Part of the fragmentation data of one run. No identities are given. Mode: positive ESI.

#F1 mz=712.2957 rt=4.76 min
ion 177.0563: 89; ion 197.1279: 63; ion 207.0639: 105; ion 209.0817: 91; ion 213.1252: 43; ion 221.0816: 999; ion 222.0858: 166; ion 251.0874: 45; ion 433.1529: 42; ion 622.0271: 49; ion 644.0077: 41; ion 653.2146: 68; ion 654.2168: 57; ion 712.2998: 129

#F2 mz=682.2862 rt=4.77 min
ion 147.0442: 105; ion 175.0393: 41; ion 177.0547: 45; ion 179.0703: 128; ion 207.0653: 330; ion 208.0677: 33; ion 221.0810: 999; ion 222.0845: 132; ion 403.1391: 39; ion 623.2117: 120; ion 624.2161: 43; ion 682.2853: 117

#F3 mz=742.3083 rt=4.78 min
ion 175.0386: 32; ion 177.0536: 95; ion 207.0654: 237; ion 209.0801: 93; ion 251.0915: 999; ion 252.0930: 179; ion 683.2377: 39; ion 742.3055: 94

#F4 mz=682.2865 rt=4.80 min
ion 147.0444: 59; ion 175.0394: 42; ion 177.0551: 40; ion 179.0696: 99; ion 207.0650: 265; ion 208.0684: 31; ion 221.0809: 999; ion 222.0839: 148; ion 623.2130: 135; ion 624.2142: 51; ion 682.2855: 166

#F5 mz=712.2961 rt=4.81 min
ion 147.0442: 74; ion 175.0393: 36; ion 179.0705: 107; ion 207.0651: 257; ion 208.0688: 31; ion 251.0916: 999; ion 252.0946: 140; ion 403.1390: 50; ion 653.2208: 63; ion 712.2968: 161

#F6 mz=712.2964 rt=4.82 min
ion 147.0440: 56; ion 175.0390: 37; ion 179.0701: 67; ion 207.0653: 215; ion 251.0917: 999; ion 252.0949: 138; ion 403.1375: 34; ion 653.2212: 32; ion 712.2947: 110

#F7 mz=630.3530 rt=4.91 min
ion 70.0659: 102; ion 110.0720: 141; ion 142.0868: 37; ion 187.1083: 303; ion 215.1018: 102; ion 229.1541: 999; ion 230.1603: 109; ion 244.0913: 43; ion 251.0917: 60; ion 251.1509: 104; ion 458.1934: 95; ion 461.2819: 37; ion 494.2330: 48; ion 571.2793: 69

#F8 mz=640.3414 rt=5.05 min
ion 70.0664: 106; ion 119.0494: 88; ion 136.0756: 999; ion 137.0790: 86; ion 169.1328: 135; ion 181.0984: 463; ion 230.1168: 66; ion 271.2094: 64; ion 275.1076: 61; ion 292.1294: 172; ion 368.1666: 69; ion 397.1912: 64; ion 570.2125: 60; ion 602.0175: 101

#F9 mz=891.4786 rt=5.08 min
ion 199.1065: 280; ion 227.1022: 915; ion 230.1147: 316; ion 296.1978: 333; ion 326.1705: 398; ion 331.1604: 391; ion 475.2234: 848; ion 476.2241: 280; ion 583.3258: 813; ion 626.3511: 282; ion 707.4058: 422; ion 708.4108: 280; ion 725.4172: 999; ion 726.4210: 439

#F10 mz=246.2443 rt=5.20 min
ion 70.0665: 53; ion 85.1015: 11; ion 88.0766: 105; ion 89.0809: 14; ion 102.0923: 46; ion 106.0873: 84; ion 184.2076: 21; ion 202.2169: 48; ion 228.2336: 219; ion 229.2383: 40; ion 244.2103: 8; ion 246.2441: 999

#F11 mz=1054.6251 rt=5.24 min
ion 136.0760: 341; ion 199.1810: 300; ion 227.1760: 654; ion 231.0872: 335; ion 258.1084: 223; ion 292.1304: 612; ion 421.1758: 402; ion 441.3086: 370; ion 518.3020: 270; ion 619.3462: 222; ion 647.3441: 792; ion 648.3455: 245; ion 1051.5106: 232; ion 1054.6279: 999

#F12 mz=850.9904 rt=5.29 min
ion 86.0974: 232; ion 169.1338: 767; ion 183.1495: 331; ion 197.1277: 199; ion 211.1443: 469; ion 231.1710: 643; ion 324.2280: 181; ion 338.1345: 569; ion 409.2092: 586; ion 437.2042: 999; ion 438.2047: 264; ion 441.3066: 326; ion 550.2867: 354; ion 607.3087: 218

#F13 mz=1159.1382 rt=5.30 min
ion 227.1033: 362; ion 249.1270: 113; ion 326.1739: 357; ion 475.2230: 999; ion 476.2259: 255; ion 583.3228: 323; ion 584.3257: 135; ion 603.2786: 109; ion 638.3547: 144; ion 865.4775: 115; ion 1032.6149: 147; ion 1057.5374: 594; ion 1058.5420: 378; ion 1059.5490: 176

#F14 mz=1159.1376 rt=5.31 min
ion 199.1079: 121; ion 227.1033: 596; ion 249.1265: 131; ion 326.1733: 391; ion 342.1830: 114; ion 455.2603: 137; ion 475.2220: 999; ion 476.2253: 195; ion 583.3265: 410; ion 638.3591: 110; ion 1032.6144: 163; ion 1057.5392: 560; ion 1058.5392: 406; ion 1059.5563: 111

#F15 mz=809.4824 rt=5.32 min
ion 120.0810: 61; ion 195.1142: 37; ion 211.1446: 56; ion 217.1358: 66; ion 245.1277: 106; ion 342.1808: 62; ion 360.1911: 43; ion 376.2229: 122; ion 473.2763: 999; ion 474.2798: 296; ion 475.2872: 57; ion 638.3528: 39; ion 733.4405: 33; ion 751.4374: 94

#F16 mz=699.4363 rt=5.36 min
ion 251.0956: 72; ion 269.1090: 42; ion 333.1720: 48; ion 351.1905: 40; ion 369.1952: 999; ion 370.1996: 264; ion 387.2054: 965; ion 388.2079: 194; ion 389.2083: 30; ion 644.0035: 31; ion 699.4346: 201

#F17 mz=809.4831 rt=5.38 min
ion 86.0987: 86; ion 98.0589: 61; ion 126.0536: 62; ion 195.1121: 61; ion 211.1439: 63; ion 217.1369: 106; ion 279.1706: 76; ion 376.2272: 123; ion 417.2716: 220; ion 473.2736: 999; ion 474.2764: 254; ion 475.2851: 69; ion 572.3450: 61; ion 751.4374: 98

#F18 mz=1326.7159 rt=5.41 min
ion 227.1042: 579; ion 326.1729: 333; ion 453.2516: 142; ion 455.2635: 130; ion 475.2226: 999; ion 476.2229: 186; ion 583.3256: 518; ion 584.3238: 145; ion 908.4779: 151; ion 945.0107: 139; ion 1032.6045: 140; ion 1033.6122: 135; ion 1057.5415: 248; ion 1058.5442: 236

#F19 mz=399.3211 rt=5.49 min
ion 115.9627: 595; ion 131.0052: 999; ion 240.9741: 539; ion 397.3066: 581

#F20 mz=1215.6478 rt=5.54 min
ion 135.0013: 93; ion 169.0991: 65; ion 245.1143: 999; ion 246.1125: 185; ion 355.1604: 154; ion 392.1840: 72; ion 454.2291: 84; ion 489.2340: 513; ion 490.2381: 84; ion 560.2730: 379; ion 561.2739: 160; ion 852.4742: 53; ion 1131.0977: 54; ion 1215.6543: 115

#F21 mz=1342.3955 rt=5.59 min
ion 227.1024: 413; ion 296.1963: 126; ion 326.1700: 357; ion 463.2537: 137; ion 475.2218: 999; ion 476.2221: 225; ion 537.3065: 130; ion 583.3245: 473; ion 584.3297: 301; ion 603.2828: 133; ion 638.3560: 199; ion 1032.6099: 233; ion 1057.5388: 470; ion 1058.5425: 278

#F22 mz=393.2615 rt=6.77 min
ion 110.0733: 37; ion 307.1679: 66; ion 353.1693: 165; ion 354.1736: 37; ion 393.2610: 999

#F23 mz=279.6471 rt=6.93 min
ion 86.0971: 223; ion 104.1080: 619; ion 112.9914: 428; ion 118.9205: 260; ion 125.0002: 217; ion 131.0020: 178; ion 136.9320: 360; ion 154.9418: 105; ion 162.9467: 400; ion 163.0175: 110; ion 172.9520: 96; ion 180.9563: 293; ion 184.0744: 999; ion 192.9560: 162

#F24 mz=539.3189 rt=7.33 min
ion 339.2865: 45; ion 485.2687: 96; ion 495.3462: 71; ion 496.3439: 60; ion 537.3389: 999

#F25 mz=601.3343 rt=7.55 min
ion 98.9842: 49; ion 109.1016: 33; ion 155.0108: 175; ion 173.0232: 31; ion 184.0743: 339; ion 261.0359: 38; ion 267.2700: 54; ion 317.0579: 37; ion 335.0724: 34; ion 341.3058: 999; ion 342.3094: 163; ion 343.3100: 65

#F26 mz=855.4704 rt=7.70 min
ion 81.0702: 19; ion 184.0744: 50; ion 487.2758: 21; ion 546.3574: 56; ion 575.2396: 55; ion 683.3722: 50; ion 684.3561: 18; ion 693.4496: 19; ion 855.4711: 999

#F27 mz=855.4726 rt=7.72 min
ion 184.0703: 47; ion 283.0178: 49; ion 575.2256: 65; ion 599.5141: 31; ion 683.3660: 62; ion 684.3578: 26; ion 855.4735: 999

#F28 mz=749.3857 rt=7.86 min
ion 135.1152: 76; ion 184.0738: 746; ion 185.0766: 68; ion 283.0192: 953; ion 284.0231: 78; ion 415.2265: 65; ion 467.3745: 239; ion 468.3740: 122; ion 489.3547: 999; ion 490.3606: 403; ion 507.3629: 127; ion 605.5461: 378; ion 606.5518: 138; ion 749.3821: 839

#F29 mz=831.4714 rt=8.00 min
ion 184.0734: 334; ion 185.0771: 40; ion 504.3455: 26; ion 575.2307: 93; ion 576.2304: 29; ion 649.5107: 27; ion 659.3768: 28; ion 669.4213: 24; ion 829.0302: 25; ion 831.4713: 999

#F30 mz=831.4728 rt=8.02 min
ion 184.0745: 623; ion 313.2828: 42; ion 575.2292: 87; ion 578.2659: 37; ion 622.9882: 34; ion 814.5504: 35; ion 829.5236: 41; ion 831.4720: 999

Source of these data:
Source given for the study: food metagenome
MS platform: maXis
Study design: Untargeted metabolomics of food samples from a human diet study, extracted with ethanol and analysed by LC-MS on a QTOF instrument.
Preparation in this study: Ethanol extraction; C18 reversed-phase UPLC with Bruker maXis Impact QTOF mass spectrometry.
Sample: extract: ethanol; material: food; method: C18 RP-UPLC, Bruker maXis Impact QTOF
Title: ONR - Human Diet - QTOF
Accession: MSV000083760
